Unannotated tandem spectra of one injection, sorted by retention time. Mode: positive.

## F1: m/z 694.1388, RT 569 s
415.0176 0.039
506.0632 0.161
600.0942 1.000
694.1416 0.406

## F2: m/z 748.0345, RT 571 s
212.9153 0.184
321.1799 0.173
363.2817 0.118
431.9333 0.179
484.2669 0.034
516.3124 0.040
541.9811 0.203
582.0237 0.051
675.9885 0.036
693.9949 1.000

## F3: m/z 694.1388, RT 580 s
412.0106 0.092
430.0115 0.040
505.9738 0.293
506.0474 0.402
600.0880 1.000

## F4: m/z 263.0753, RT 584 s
143.0283 0.241
263.0772 1.000

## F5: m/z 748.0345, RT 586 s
229.1529 0.197
236.9704 0.091
341.9743 0.254
544.9583 0.077
659.3268 0.070
675.9719 0.208
693.9878 1.000
694.9738 0.139
729.4441 0.078
748.0264 0.193

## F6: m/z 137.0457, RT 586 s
93.6597 0.141
119.0314 0.198
137.0448 1.000

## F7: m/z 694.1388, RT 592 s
493.0054 0.021
506.0516 1.000
507.4237 0.035
600.0988 0.807
607.0842 0.145

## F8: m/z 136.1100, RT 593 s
91.0485 0.061
109.0508 0.105
121.0896 0.167
136.1108 1.000

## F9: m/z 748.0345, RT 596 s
216.9411 0.209
285.0285 0.490
299.9269 0.204
314.9833 0.303
423.2992 0.148
541.9719 0.298
561.9761 0.280
673.9440 0.141
675.9877 0.328
693.9818 1.000

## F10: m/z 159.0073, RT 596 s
64.9766 1.000
125.4557 0.185

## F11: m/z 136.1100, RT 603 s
55.0281 0.106
55.0771 0.011
65.0109 0.074
136.1105 1.000

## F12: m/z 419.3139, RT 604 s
57.0707 0.219
71.0836 0.308
85.0972 0.039
149.0267 1.000

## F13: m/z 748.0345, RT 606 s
162.9565 0.126
328.9558 0.163
449.9579 0.433
574.9937 0.214
675.9899 0.464
693.9969 0.576
694.1321 0.243
716.3889 0.193
730.4006 0.198
748.0233 1.000

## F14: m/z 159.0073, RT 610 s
64.9789 1.000
72.0394 0.327
144.9649 0.054

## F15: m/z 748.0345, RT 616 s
216.9444 0.501
229.9124 0.231
449.9525 0.071
523.9512 0.039
615.9885 0.137
675.9755 0.085
693.9873 1.000
748.0258 0.129

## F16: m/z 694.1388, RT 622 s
293.9067 0.092
383.6505 0.106
506.0555 0.924
600.0912 1.000
694.1426 0.936

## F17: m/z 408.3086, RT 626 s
81.0161 1.000
81.2059 0.166
94.0233 0.431
178.1212 0.240

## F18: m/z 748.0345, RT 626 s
240.9815 0.096
318.9104 0.129
439.9672 0.188
449.9935 0.055
561.9335 0.091
592.0059 0.130
655.9625 0.051
659.3544 0.096
693.9865 1.000
748.0257 0.051

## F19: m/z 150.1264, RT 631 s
70.0599 0.018
121.0879 0.118
135.1004 0.113
150.1271 1.000

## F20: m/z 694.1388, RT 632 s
367.0135 0.088
489.0269 0.091
506.0648 0.638
587.2527 0.101
600.0956 1.000
601.0448 0.105
601.1030 0.067
658.3959 0.023
694.1440 0.542

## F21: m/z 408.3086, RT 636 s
81.0191 0.196
164.1027 0.493
221.1733 1.000
221.2794 0.050

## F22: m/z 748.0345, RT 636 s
409.9308 0.043
521.9552 0.092
543.9673 0.035
561.9697 0.299
563.9586 0.131
604.3772 0.146
616.0283 0.106
655.9598 0.034
675.9956 0.219
693.9829 1.000

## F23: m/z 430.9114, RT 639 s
64.9772 0.184
104.8867 0.117
158.9624 1.000

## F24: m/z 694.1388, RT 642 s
131.1093 0.034
214.0238 0.144
349.0296 0.233
430.0180 0.260
430.2273 0.067
506.0557 0.838
524.0451 0.163
600.0968 1.000
694.1332 0.931

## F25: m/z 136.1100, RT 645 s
121.0836 0.109
136.1085 1.000

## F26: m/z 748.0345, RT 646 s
125.1025 0.835
125.1678 0.068
125.9870 0.192
431.9279 0.301
449.9613 0.156
543.9600 0.076
552.0117 0.204
561.9501 0.241
655.9774 0.100
694.0086 1.000

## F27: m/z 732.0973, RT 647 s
282.1868 1.000
282.2986 0.073
381.2382 0.224
386.2718 0.242
544.0125 0.322
638.0669 0.222

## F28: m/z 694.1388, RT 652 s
289.0803 0.136
412.9918 0.336
506.0597 1.000
507.0572 0.165
600.0889 0.382
694.1357 0.551

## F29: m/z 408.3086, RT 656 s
81.0171 0.618
143.0244 0.085
151.0863 0.193
225.2027 0.052
250.1817 1.000

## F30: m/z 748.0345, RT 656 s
357.9322 0.027
439.2249 0.056
449.9484 0.065
635.9586 0.482
693.9935 1.000
729.4324 0.055
748.0456 0.535

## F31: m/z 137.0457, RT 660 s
93.0697 0.022
120.0827 0.125
137.0470 1.000

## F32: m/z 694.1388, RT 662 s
232.8076 0.111
320.9552 0.121
452.1250 0.082
452.1948 0.024
506.0413 0.332
507.0568 0.122
600.1045 0.797
694.1422 1.000

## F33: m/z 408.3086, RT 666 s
81.0185 1.000
94.0216 0.102
108.0367 0.360
151.0929 0.372
250.1685 0.284
266.1903 0.576

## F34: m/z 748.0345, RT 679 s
146.9696 0.041
290.9113 0.132
318.9163 0.052
449.9407 0.027
451.9459 0.066
501.2878 0.022
586.0274 0.162
675.9738 0.165
693.9855 1.000

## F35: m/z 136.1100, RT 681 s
55.1365 0.108
136.1125 1.000

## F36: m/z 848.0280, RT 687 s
82.9386 0.233
107.9615 0.653
175.9902 0.681
394.1762 0.493
568.1960 0.055
655.9541 0.149
675.9898 0.268
807.9809 1.000
808.9643 0.308
848.0191 0.641

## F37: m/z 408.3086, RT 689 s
81.0170 1.000
94.0253 0.427
143.0246 0.086
192.1298 0.053
206.1409 0.398
368.2291 0.124

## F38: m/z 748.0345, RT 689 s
89.0595 0.083
175.9818 0.155
265.0143 0.117
277.9432 0.191
563.9624 0.097
589.3179 0.237
675.9722 0.229
693.9837 1.000
694.9917 0.552
748.0296 0.701

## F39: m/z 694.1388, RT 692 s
177.1199 0.131
214.0358 0.160
309.2528 0.163
506.0441 0.517
600.0981 1.000
605.1429 0.020
694.1353 0.680

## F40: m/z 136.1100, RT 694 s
104.0453 0.129
136.1112 1.000

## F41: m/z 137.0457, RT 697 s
81.0630 0.176
137.0423 1.000

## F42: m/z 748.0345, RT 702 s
236.9677 0.111
363.0973 0.089
563.9471 0.049
572.0063 0.490
655.9677 0.677
675.9645 0.171
676.0654 0.048
693.9902 1.000

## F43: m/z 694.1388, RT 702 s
336.9567 0.043
506.0473 0.526
506.1644 0.050
600.0869 0.389
694.1393 1.000

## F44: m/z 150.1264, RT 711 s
132.1034 0.182
135.0976 0.212
150.1242 1.000

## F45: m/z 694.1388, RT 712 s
85.0994 0.213
244.9350 0.371
350.0283 0.138
368.1877 0.049
506.0593 1.000
524.0549 0.111
580.2557 0.111
600.1020 0.773
601.1179 0.147
694.1389 0.888

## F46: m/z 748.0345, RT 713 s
147.0775 0.174
179.9763 0.162
341.8958 0.198
429.9546 0.293
480.0350 0.186
561.9684 0.303
572.0240 0.141
635.9394 0.136
673.4851 0.207
693.9732 1.000

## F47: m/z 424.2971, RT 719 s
89.0615 1.000
89.1271 0.060
133.0812 0.503
207.7566 0.044
250.1778 0.458

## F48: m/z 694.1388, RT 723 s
506.0565 0.354
524.0604 0.110
600.1035 1.000
601.0468 0.026

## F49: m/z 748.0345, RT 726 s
155.9789 0.061
337.9424 0.194
449.9576 0.256
469.9651 0.163
641.1427 0.029
675.9691 0.948
693.9832 1.000
748.0430 0.751

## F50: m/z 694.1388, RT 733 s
150.0068 0.148
506.0620 0.587
537.6786 0.029
600.0976 1.000
601.0848 0.031
694.1408 0.469

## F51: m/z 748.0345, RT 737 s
89.0575 0.074
149.9495 0.257
247.9022 0.136
314.2157 0.073
319.9338 0.075
543.9535 0.266
563.9675 0.167
581.9843 0.122
675.9750 0.188
693.9850 1.000

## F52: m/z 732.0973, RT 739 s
73.0664 1.000
463.1056 0.044
504.0220 0.410
506.0432 0.130

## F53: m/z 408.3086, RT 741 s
81.0178 1.000
83.8842 0.044
94.0214 0.469
107.0691 0.583

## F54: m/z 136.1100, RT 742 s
121.0841 0.337
136.1135 1.000

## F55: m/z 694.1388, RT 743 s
114.3458 0.065
506.0468 0.417
600.0876 1.000
694.1358 0.777

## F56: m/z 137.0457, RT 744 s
105.2095 1.000

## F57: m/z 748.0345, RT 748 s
460.9782 0.142
523.9424 0.073
543.9431 0.051
547.9460 0.030
561.2904 0.033
561.9539 0.031
675.9922 0.059
693.8837 0.122
693.9968 1.000
748.0428 0.144

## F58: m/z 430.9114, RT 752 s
64.9754 1.000
158.9623 0.873
277.6899 0.037
312.2880 0.111

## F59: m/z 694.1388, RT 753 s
154.0610 0.472
413.0545 0.044
506.0489 1.000
600.1014 0.964
601.0396 0.126
601.0883 0.096
601.2694 0.059
694.1428 0.468

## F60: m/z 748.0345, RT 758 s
192.9554 0.154
335.1809 0.369
472.2619 0.135
543.9430 0.126
563.9829 0.255
591.3183 0.132
592.0184 0.194
675.9865 0.439
687.3859 0.204
694.0047 1.000

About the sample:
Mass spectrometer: 6530A Q-TOF LC/MS
Preparation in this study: Standards analysed by LC-MS/MS on an Agilent 6530A Q-TOF with collision energies of 10, 20 and 30 eV.
Run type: standard
Project: Schizokinen and its analogues - MS2 - molecular networking
